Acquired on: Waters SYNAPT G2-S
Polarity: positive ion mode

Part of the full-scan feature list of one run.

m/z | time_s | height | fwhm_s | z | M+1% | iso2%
627.428 | 691 | 4.5e2 | 12 | - | - | -
708.501 | 691 | 4.3e2 | 7 | - | - | -
537.488 | 691 | 3.9e2 | 21 | - | - | -
813.560 | 691 | 3.8e2 | 8 | - | - | -
709.413 | 691 | 3.7e2 | 61 | - | - | -
777.541 | 691 | 3.7e2 | 29 | - | - | -
620.509 | 692 | 1.1e3 | 4 | - | - | -
705.532 | 692 | 4.6e2 | 4 | - | - | -
959.651 | 693 | 1.1e3 | 5 | - | - | -
802.513 | 693 | 5.1e2 | 14 | - | - | -
230.141 | 693 | 4.2e2 | 64 | - | - | -
607.470 | 693 | 4.0e2 | 8 | - | - | -
709.511 | 693 | 3.9e2 | 9 | - | - | -
720.520 | 694 | 6.8e2 | 16 | - | - | -
889.497 | 694 | 4.0e2 | 49 | - | - | -
495.261 | 694 | 3.9e2 | 6 | - | - | -
842.675 | 694 | 3.8e2 | 17 | - | - | -
764.558 | 695 | 7.1e3 | 18 | 1 | 43 | 15
569.363 | 695 | 6.9e3 | 5 | - | - | -
553.389 | 695 | 6.4e3 | 5 | 1 | 34 | 11
531.407 | 695 | 6.4e3 | 4 | 1 | 22 | -
790.574 | 695 | 5.7e3 | 18 | 1 | 48 | 23
571.362 | 695 | 1.5e3 | 6 | - | - | -
131.063 | 695 | 7.3e2 | 19 | - | - | -
326.378 | 695 | 6.9e2 | 71 | - | - | -
748.551 | 695 | 5.9e2 | 21 | - | - | -
551.502 | 695 | 5.6e2 | 14 | - | - | -
621.362 | 695 | 5.4e2 | 32 | - | - | -
335.168 | 695 | 5.3e2 | 84 | - | - | -
775.626 | 695 | 5.2e2 | 12 | - | - | -
458.275 | 695 | 4.4e2 | 25 | - | - | -
483.343 | 695 | 4.3e2 | 16 | - | - | -
795.724 | 695 | 4.1e2 | 33 | - | - | -
523.471 | 695 | 3.9e2 | 29 | - | - | -
149.074 | 695 | 3.8e2 | 98 | - | - | -
744.550 | 695 | 3.7e2 | 12 | - | - | -
705.505 | 696 | 1.1e3 | 29 | 1 | 59 | 40
522.596 | 696 | 8.9e2 | 34 | - | - | -
689.533 | 696 | 7.6e2 | 20 | 1 | 30 | -
786.546 | 696 | 6.9e2 | 8 | - | - | -
812.558 | 696 | 5.3e2 | 15 | - | - | -
828.531 | 696 | 4.1e2 | 24 | - | - | -
301.075 | 697 | 5.9e2 | 42 | - | - | -
715.478 | 697 | 4.5e2 | 15 | - | - | -
862.625 | 698 | 2.8e3 | 5 | 1 | 33 | 15
844.611 | 698 | 6.1e2 | 4 | - | - | -
710.594 | 698 | 4.5e2 | 9 | - | - | -
905.685 | 698 | 4.2e2 | 15 | - | - | -
600.469 | 698 | 3.7e2 | 26 | - | - | -
462.391 | 699 | 6.8e2 | 5 | - | - | -
786.539 | 699 | 6.7e2 | 22 | 1 | 67 | -
932.631 | 699 | 6.2e2 | 6 | - | - | -
549.406 | 699 | 5.6e2 | 13 | - | - | -
884.543 | 699 | 5.5e2 | 30 | - | - | -
893.698 | 699 | 4.4e2 | 54 | - | - | -
1019.775 | 700 | 8.1e3 | 4 | 1 | 60 | 25
327.253 | 700 | 7.5e3 | 5 | 1 | 15 | -
1035.748 | 700 | 4.4e3 | 4 | 1 | 68 | 29
576.481 | 700 | 5.4e2 | 4 | - | - | -
731.578 | 701 | 4.2e2 | 5 | - | - | -
781.567 | 701 | 4.2e2 | 19 | - | - | -
722.561 | 701 | 3.8e2 | 7 | - | - | -
816.590 | 703 | 5.4e3 | 18 | 1 | 56 | 19
814.589 | 703 | 8.7e2 | 9 | - | - | -
732.523 | 703 | 7.8e2 | 8 | - | - | -
544.460 | 703 | 5.3e2 | 19 | - | - | -
680.544 | 703 | 5.0e2 | 23 | - | - | -
990.784 | 703 | 3.9e2 | 17 | - | - | -
723.554 | 704 | 8.1e2 | 17 | - | - | -
724.609 | 704 | 5.1e2 | 15 | - | - | -
827.625 | 704 | 4.8e2 | 34 | - | - | -
638.552 | 704 | 4.5e2 | 7 | - | - | -
658.510 | 704 | 4.3e2 | 46 | - | - | -
610.185 | 704 | 4.1e2 | 10 | - | - | -
806.725 | 704 | 3.7e2 | 12 | - | - | -
801.635 | 705 | 7.2e2 | 82 | - | - | -
838.572 | 705 | 6.5e2 | 17 | 1 | 57 | -
761.601 | 705 | 5.5e2 | 28 | - | - | -
672.536 | 705 | 4.8e2 | 11 | - | - | -
527.350 | 706 | 9.1e2 | 4 | - | - | -
694.546 | 706 | 4.6e2 | 38 | - | - | -
766.689 | 706 | 4.5e2 | 19 | - | - | -
831.569 | 706 | 4.4e2 | 19 | - | - | -
726.623 | 706 | 4.2e2 | 33 | - | - | -
471.382 | 706 | 4.0e2 | 4 | - | - | -
363.310 | 706 | 3.9e2 | 46 | - | - | -
722.549 | 707 | 1.8e3 | 13 | 2 | 75 | -
782.593 | 707 | 6.6e2 | 21 | - | - | -
854.547 | 707 | 5.1e2 | 15 | - | - | -
830.574 | 707 | 4.3e2 | 14 | - | - | -
734.550 | 707 | 3.8e2 | 5 | - | - | -
950.712 | 708 | 6.3e2 | 13 | - | - | -
892.670 | 708 | 5.6e2 | 13 | - | - | -
512.379 | 708 | 5.5e2 | 20 | - | - | -
402.357 | 708 | 4.9e2 | 65 | - | - | -
677.477 | 708 | 4.6e2 | 18 | - | - | -
379.194 | 708 | 4.5e2 | 128 | - | - | -
490.212 | 708 | 4.2e2 | 59 | - | - | -
647.485 | 708 | 3.9e2 | 17 | - | - | -
512.414 | 709 | 4.6e2 | 29 | - | - | -
946.755 | 709 | 4.4e2 | 47 | - | - | -
810.632 | 709 | 4.3e2 | 7 | 1 | 62 | -
700.567 | 710 | 7.2e2 | 7 | - | - | -
898.788 | 710 | 6.9e2 | 9 | - | - | -
682.561 | 710 | 6.7e2 | 12 | - | - | -
818.603 | 710 | 5.8e2 | 18 | - | - | -
717.564 | 710 | 4.1e2 | 47 | - | - | -
788.894 | 710 | 3.8e2 | 59 | - | - | -
468.387 | 710 | 3.8e2 | 44 | - | - | -
217.105 | 710 | 3.8e2 | 46 | - | - | -
577.448 | 711 | 7.3e2 | 10 | - | - | -
920.747 | 711 | 6.4e2 | 12 | - | - | -
393.296 | 711 | 4.8e2 | 24 | - | - | -
677.470 | 711 | 4.4e2 | 14 | - | - | -
656.493 | 711 | 4.3e2 | 34 | - | - | -
950.723 | 711 | 4.2e2 | 11 | 1 | 90 | -
790.631 | 711 | 4.2e2 | 18 | - | - | -
720.537 | 711 | 4.1e2 | 12 | - | - | -
442.300 | 711 | 3.9e2 | 43 | - | - | -
865.674 | 711 | 3.9e2 | 33 | - | - | -
414.270 | 711 | 3.8e2 | 13 | - | - | -
649.478 | 711 | 3.8e2 | 14 | - | - | -
740.520 | 712 | 1.1e3 | 15 | 1 | 49 | -
920.733 | 712 | 8.4e2 | 31 | 1 | 51 | -
808.582 | 712 | 6.4e2 | 17 | - | - | -
770.561 | 712 | 6.1e2 | 39 | - | - | -
814.562 | 712 | 5.0e2 | 16 | - | - | -
841.652 | 712 | 4.5e2 | 14 | - | - | -
906.687 | 713 | 9.0e2 | 10 | 1 | 59 | -
489.287 | 713 | 7.6e2 | 19 | - | - | -
747.545 | 713 | 7.5e2 | 19 | - | - | -
766.603 | 713 | 4.1e2 | 8 | - | - | -
820.563 | 713 | 3.7e2 | 14 | - | - | -
920.717 | 715 | 8.8e2 | 10 | - | - | -
820.732 | 715 | 6.1e2 | 32 | - | - | -
761.606 | 715 | 4.4e2 | 43 | - | - | -
842.601 | 715 | 4.4e2 | 9 | - | - | -
863.664 | 715 | 4.2e2 | 17 | - | - | -
561.360 | 715 | 4.2e2 | 43 | - | - | -
291.141 | 715 | 4.1e2 | 72 | - | - | -
659.413 | 715 | 3.7e2 | 8 | - | - | -
884.548 | 715 | 3.7e2 | 13 | - | - | -
494.565 | 716 | 2.8e3 | 7 | 1 | 33 | -
459.380 | 716 | 3.8e2 | 6 | - | - | -
635.489 | 716 | 3.8e2 | 33 | - | - | -
195.124 | 716 | 3.8e2 | 10 | - | - | -
720.529 | 717 | 5.4e2 | 9 | - | - | -
655.486 | 717 | 4.2e2 | 14 | - | - | -
556.441 | 717 | 4.0e2 | 70 | - | - | -
825.692 | 717 | 3.9e2 | 28 | - | - | -
505.183 | 718 | 1.0e3 | 176 | - | - | -
747.556 | 718 | 9.4e2 | 6 | 1 | 54 | -
862.665 | 718 | 7.2e2 | 9 | - | - | -
717.509 | 718 | 5.6e2 | 17 | - | - | -
734.542 | 718 | 5.4e2 | 12 | - | - | -
557.411 | 718 | 5.1e2 | 14 | - | - | -
599.502 | 718 | 4.7e2 | 29 | - | - | -
702.536 | 718 | 4.4e2 | 43 | - | - | -
792.574 | 719 | 6.2e2 | 6 | - | - | -
814.588 | 719 | 6.2e2 | 8 | - | - | -
834.596 | 719 | 4.1e2 | 15 | - | - | -
805.554 | 719 | 4.1e2 | 7 | - | - | -
820.526 | 720 | 6.7e2 | 15 | - | - | -
722.544 | 720 | 6.4e2 | 8 | 2 | 49 | -
731.574 | 720 | 5.8e2 | 45 | - | - | -
820.635 | 720 | 4.9e2 | 11 | - | - | -
866.685 | 720 | 4.8e2 | 15 | - | - | -
834.610 | 720 | 4.5e2 | 24 | - | - | -
738.577 | 720 | 4.2e2 | 13 | - | - | -
785.571 | 720 | 4.0e2 | 19 | - | - | -
743.521 | 720 | 3.8e2 | 12 | - | - | -
485.301 | 721 | 1.2e3 | 6 | 1 | 23 | -
583.408 | 721 | 4.3e2 | 15 | - | - | -
693.528 | 721 | 3.8e2 | 20 | - | - | -
914.679 | 721 | 3.7e2 | 13 | - | - | -
782.569 | 722 | 7.4e3 | 22 | 1 | 49 | 14
689.482 | 722 | 1.1e3 | 23 | - | - | -
826.634 | 722 | 6.1e2 | 4 | - | - | -
621.355 | 722 | 5.7e2 | 11 | - | - | -
819.636 | 722 | 4.5e2 | 16 | - | - | -
635.493 | 722 | 4.4e2 | 11 | - | - | -
727.544 | 722 | 4.1e2 | 12 | - | - | -
804.552 | 723 | 8.6e2 | 17 | - | - | -
566.383 | 723 | 6.0e2 | 14 | - | - | -
570.457 | 723 | 5.5e2 | 72 | - | - | -
739.575 | 723 | 4.9e2 | 45 | - | - | -
199.180 | 723 | 4.0e2 | 48 | - | - | -
728.602 | 723 | 3.9e2 | 27 | - | - | -
789.593 | 723 | 3.9e2 | 7 | - | - | -
903.738 | 724 | 5.2e2 | 43 | - | - | -
351.140 | 724 | 4.6e2 | 13 | - | - | -
690.476 | 724 | 3.9e2 | 9 | - | - | -
788.621 | 725 | 4.9e2 | 36 | - | - | -
701.523 | 725 | 3.8e2 | 33 | - | - | -
818.633 | 726 | 7.8e2 | 17 | - | - | -
549.414 | 728 | 1.3e3 | 9 | - | - | -
789.634 | 728 | 9.6e2 | 48 | - | - | -
240.232 | 728 | 6.0e2 | 18 | - | - | -
774.610 | 728 | 5.8e2 | 15 | - | - | -
773.569 | 728 | 5.4e2 | 27 | - | - | -
799.676 | 728 | 5.0e2 | 11 | - | - | -
458.274 | 728 | 4.7e2 | 23 | - | - | -
704.548 | 728 | 4.6e2 | 32 | - | - | -
517.428 | 728 | 4.4e2 | 37 | - | - | -
696.575 | 728 | 4.2e2 | 12 | - | - | -
814.646 | 728 | 3.7e2 | 11 | - | - | -
827.633 | 729 | 6.8e2 | 18 | - | - | -
768.705 | 729 | 6.4e2 | 42 | 1 | 49 | -
734.531 | 729 | 6.1e2 | 16 | - | - | -
577.442 | 729 | 5.4e2 | 30 | - | - | -
795.727 | 729 | 4.8e2 | 10 | - | - | -
751.571 | 730 | 1.4e3 | 16 | - | - | -
533.309 | 730 | 9.6e2 | 30 | - | - | -
539.375 | 730 | 8.9e2 | 20 | - | - | -
627.430 | 730 | 5.2e2 | 10 | - | - | -
806.567 | 731 | 1.3e3 | 20 | - | - | -
908.701 | 731 | 5.3e2 | 13 | - | - | -
667.452 | 731 | 4.6e2 | 20 | - | - | -
523.472 | 731 | 4.3e2 | 56 | - | - | -
490.213 | 731 | 4.1e2 | 12 | - | - | -
803.652 | 731 | 4.1e2 | 8 | - | - | -
691.498 | 731 | 4.1e2 | 18 | - | - | -
808.572 | 731 | 3.9e2 | 7 | - | - | -
550.342 | 732 | 6.4e2 | 36 | - | - | -
920.724 | 732 | 5.7e2 | 6 | 1 | 67 | -
733.515 | 732 | 5.1e2 | 34 | - | - | -
557.407 | 732 | 5.0e2 | 38 | - | - | -
817.644 | 732 | 4.9e2 | 5 | - | - | -
756.551 | 732 | 4.6e2 | 25 | - | - | -
870.741 | 732 | 4.6e2 | 62 | - | - | -
813.605 | 732 | 4.2e2 | 8 | - | - | -
733.546 | 732 | 3.8e2 | 10 | - | - | -
789.642 | 733 | 8.2e2 | 8 | - | - | -
775.615 | 733 | 5.9e2 | 15 | - | - | -
667.461 | 733 | 5.8e2 | 7 | - | - | -
759.549 | 733 | 5.6e2 | 17 | - | - | -
700.573 | 733 | 4.6e2 | 18 | - | - | -
770.552 | 733 | 4.3e2 | 11 | - | - | -
715.548 | 733 | 3.7e2 | 12 | - | - | -
705.544 | 733 | 3.7e2 | 46 | - | - | -
745.544 | 734 | 7.1e2 | 15 | - | - | -
752.572 | 734 | 6.3e2 | 11 | - | - | -
313.185 | 734 | 3.8e2 | 40 | - | - | -
640.586 | 735 | 5.6e3 | 7 | 1 | 46 | 10
752.072 | 735 | 1.1e3 | 11 | 2 | 52 | -
489.208 | 735 | 9.2e2 | 59 | - | - | -
807.572 | 735 | 7.7e2 | 13 | - | - | -
703.535 | 735 | 5.6e2 | 16 | - | - | -
731.523 | 735 | 5.1e2 | 21 | - | - | -
666.602 | 736 | 8.4e2 | 26 | - | - | -
577.450 | 736 | 4.9e2 | 11 | - | - | -
805.592 | 736 | 4.7e2 | 22 | - | - | -
891.677 | 736 | 4.7e2 | 11 | - | - | -
817.630 | 737 | 5.4e2 | 11 | - | - | -
841.675 | 737 | 4.2e2 | 16 | - | - | -
779.582 | 738 | 1.1e3 | 10 | 1 | 45 | -
682.510 | 738 | 9.0e2 | 10 | 1 | 47 | -
357.213 | 738 | 7.7e2 | 13 | - | - | -
714.592 | 738 | 7.1e2 | 6 | - | - | -
551.372 | 738 | 4.8e2 | 5 | - | - | -
714.584 | 739 | 5.9e2 | 23 | - | - | -
583.403 | 739 | 5.6e2 | 8 | - | - | -
784.572 | 739 | 4.7e2 | 23 | - | - | -
821.735 | 739 | 4.0e2 | 17 | - | - | -
638.392 | 739 | 3.9e2 | 24 | - | - | -
816.532 | 739 | 3.8e2 | 14 | - | - | -
732.510 | 740 | 1.1e3 | 44 | - | - | -
663.457 | 740 | 9.6e2 | 12 | 1 | 47 | -
357.211 | 740 | 8.5e2 | 52 | - | - | -
512.378 | 740 | 5.0e2 | 49 | - | - | -
790.641 | 740 | 4.9e2 | 22 | - | - | -
551.501 | 740 | 4.0e2 | 52 | - | - | -
610.577 | 741 | 1.1e3 | 9 | 1 | 31 | -
578.659 | 741 | 9.1e2 | 22 | 1 | 49 | -
706.503 | 741 | 7.1e2 | 11 | 1 | 46 | -
473.308 | 741 | 5.6e2 | 31 | - | - | -
577.336 | 742 | 6.9e2 | 29 | 1 | 57 | -
738.579 | 742 | 4.6e2 | 14 | - | - | -
647.484 | 742 | 3.9e2 | 11 | - | - | -
919.692 | 742 | 3.9e2 | 10 | - | - | -
865.683 | 742 | 3.8e2 | 38 | - | - | -
418.264 | 742 | 3.8e2 | 35 | - | - | -
777.544 | 742 | 3.7e2 | 23 | - | - | -
778.574 | 744 | 3.0e3 | 32 | 1 | 48 | -
441.296 | 744 | 1.5e3 | 12 | - | - | -
816.595 | 744 | 8.7e2 | 8 | - | - | -
544.456 | 744 | 7.2e2 | 6 | 1 | 35 | -
733.534 | 744 | 6.7e2 | 19 | - | - | -
745.535 | 744 | 6.5e2 | 27 | 1 | 68 | -
898.778 | 744 | 6.4e2 | 44 | - | - | -
804.592 | 744 | 5.8e2 | 11 | - | - | -
842.674 | 744 | 5.7e2 | 16 | - | - | -
771.560 | 744 | 5.3e2 | 40 | - | - | -
757.555 | 744 | 5.2e2 | 13 | - | - | -
808.577 | 744 | 4.7e2 | 7 | - | - | -
773.662 | 744 | 4.6e2 | 35 | - | - | -
368.425 | 744 | 4.5e2 | 62 | - | - | -
743.522 | 744 | 4.3e2 | 23 | - | - | -
776.630 | 744 | 4.1e2 | 12 | - | - | -
812.565 | 744 | 3.7e2 | 20 | - | - | -
230.248 | 745 | 1.5e3 | 200 | - | - | -
539.383 | 745 | 1.4e3 | 6 | 1 | 37 | -
395.167 | 745 | 6.6e2 | 47 | - | - | -
301.076 | 745 | 5.4e2 | 47 | - | - | -
550.415 | 745 | 5.3e2 | 42 | - | - | -
917.697 | 745 | 5.1e2 | 13 | - | - | -
526.430 | 745 | 4.6e2 | 48 | - | - | -
828.655 | 745 | 4.1e2 | 45 | - | - | -
151.097 | 745 | 4.1e2 | 24 | - | - | -
782.599 | 746 | 1.0e3 | 6 | - | - | -
523.409 | 746 | 8.2e2 | 9 | - | - | -
439.193 | 746 | 5.0e2 | 59 | - | - | -
612.643 | 746 | 4.2e2 | 12 | - | - | -
468.388 | 746 | 4.2e2 | 38 | - | - | -
784.584 | 747 | 5.4e2 | 9 | - | - | -
663.464 | 747 | 5.2e2 | 12 | - | - | -
794.602 | 747 | 3.9e2 | 22 | - | - | -
821.744 | 747 | 3.7e2 | 10 | - | - | -
735.535 | 748 | 5.8e2 | 16 | - | - | -
335.168 | 748 | 4.6e2 | 45 | - | - | -
614.482 | 748 | 4.5e2 | 25 | - | - | -
790.591 | 749 | 5.1e2 | 10 | - | - | -
640.591 | 749 | 4.3e2 | 15 | - | - | -
800.557 | 749 | 4.3e2 | 21 | - | - | -
817.656 | 749 | 4.3e2 | 9 | - | - | -
401.238 | 750 | 1.1e3 | 89 | 1 | 31 | -
734.537 | 750 | 6.3e2 | 31 | - | - | -
694.549 | 750 | 5.2e2 | 5 | - | - | -
849.629 | 750 | 4.6e2 | 24 | - | - | -
788.636 | 750 | 4.6e2 | 18 | - | - | -
719.510 | 750 | 4.5e2 | 12 | - | - | -
536.164 | 751 | 3.9e3 | 5 | 1 | 49 | 41
809.572 | 751 | 1.1e3 | 12 | 1 | 43 | -
692.492 | 751 | 7.2e2 | 19 | - | - | -
645.462 | 751 | 7.0e2 | 41 | - | - | -
675.514 | 752 | 8.3e2 | 15 | - | - | -
489.292 | 752 | 6.8e2 | 7 | - | - | -
600.467 | 752 | 5.3e2 | 11 | - | - | -
779.566 | 752 | 5.2e2 | 15 | - | - | -
827.633 | 752 | 4.8e2 | 5 | - | - | -
899.785 | 752 | 4.5e2 | 32 | - | - | -
215.126 | 752 | 4.2e2 | 69 | - | - | -
575.501 | 753 | 8.2e2 | 10 | 1 | 36 | -
667.456 | 753 | 7.0e2 | 16 | - | - | -
747.553 | 753 | 6.6e2 | 18 | - | - | -
756.634 | 753 | 6.3e2 | 24 | - | - | -
388.394 | 753 | 5.0e2 | 57 | - | - | -
696.578 | 753 | 4.4e2 | 28 | - | - | -
908.702 | 753 | 4.2e2 | 15 | - | - | -
829.658 | 753 | 4.0e2 | 21 | - | - | -
774.543 | 754 | 7.2e3 | 16 | 1 | 49 | 21
691.490 | 754 | 1.6e3 | 16 | - | - | -
796.526 | 754 | 1.0e3 | 15 | 1 | 67 | -
816.650 | 754 | 7.4e2 | 4 | - | - | -
670.559 | 754 | 6.4e2 | 17 | - | - | -
749.528 | 754 | 5.7e2 | 5 | - | - | -
820.643 | 754 | 5.6e2 | 14 | 1 | 44 | -
811.581 | 754 | 4.8e2 | 27 | - | - | -
742.615 | 754 | 4.6e2 | 18 | - | - | -
610.184 | 754 | 3.8e2 | 33 | - | - | -
577.333 | 755 | 5.8e2 | 37 | - | - | -
747.581 | 755 | 5.4e2 | 7 | - | - | -
877.655 | 755 | 4.8e2 | 7 | - | - | -
919.725 | 755 | 4.6e2 | 12 | - | - | -
492.381 | 755 | 4.6e2 | 6 | - | - | -
476.408 | 755 | 4.4e2 | 5 | - | - | -
762.568 | 755 | 4.2e2 | 26 | - | - | -
791.592 | 755 | 3.9e2 | 8 | - | - | -
812.499 | 756 | 8.1e2 | 13 | 1 | 43 | -
677.474 | 756 | 5.3e2 | 11 | - | - | -
668.616 | 756 | 4.8e2 | 49 | - | - | -
788.625 | 756 | 4.5e2 | 22 | - | - | -
633.523 | 756 | 4.0e2 | 15 | - | - | -
678.479 | 756 | 3.8e2 | 5 | - | - | -
689.488 | 757 | 8.7e2 | 28 | - | - | -
855.547 | 757 | 8.0e2 | 17 | - | - | -
781.093 | 757 | 7.7e2 | 17 | - | - | -
748.526 | 757 | 7.7e2 | 23 | - | - | -
733.523 | 757 | 7.6e2 | 11 | - | - | -
739.566 | 757 | 5.0e2 | 7 | - | - | -
594.369 | 757 | 4.9e2 | 52 | - | - | -
615.579 | 757 | 4.3e2 | 18 | - | - | -
712.607 | 757 | 3.9e2 | 14 | - | - | -
664.506 | 757 | 3.9e2 | 8 | - | - | -
743.621 | 757 | 3.7e2 | 26 | - | - | -
715.489 | 757 | 3.7e2 | 22 | - | - | -
776.532 | 758 | 5.7e2 | 10 | - | - | -
133.086 | 758 | 5.5e2 | 29 | - | - | -
733.507 | 758 | 4.7e2 | 28 | - | - | -
715.478 | 758 | 4.5e2 | 16 | - | - | -
686.552 | 758 | 4.4e2 | 20 | - | - | -
946.752 | 758 | 4.3e2 | 16 | - | - | -
742.623 | 758 | 4.0e2 | 17 | - | - | -
791.578 | 760 | 8.4e2 | 24 | - | - | -
796.594 | 760 | 5.7e2 | 5 | - | - | -
761.602 | 760 | 5.3e2 | 25 | - | - | -
748.557 | 760 | 5.0e2 | 9 | - | - | -
766.659 | 760 | 4.1e2 | 9 | - | - | -
788.570 | 760 | 4.1e2 | 18 | - | - | -
817.635 | 760 | 4.0e2 | 24 | - | - | -
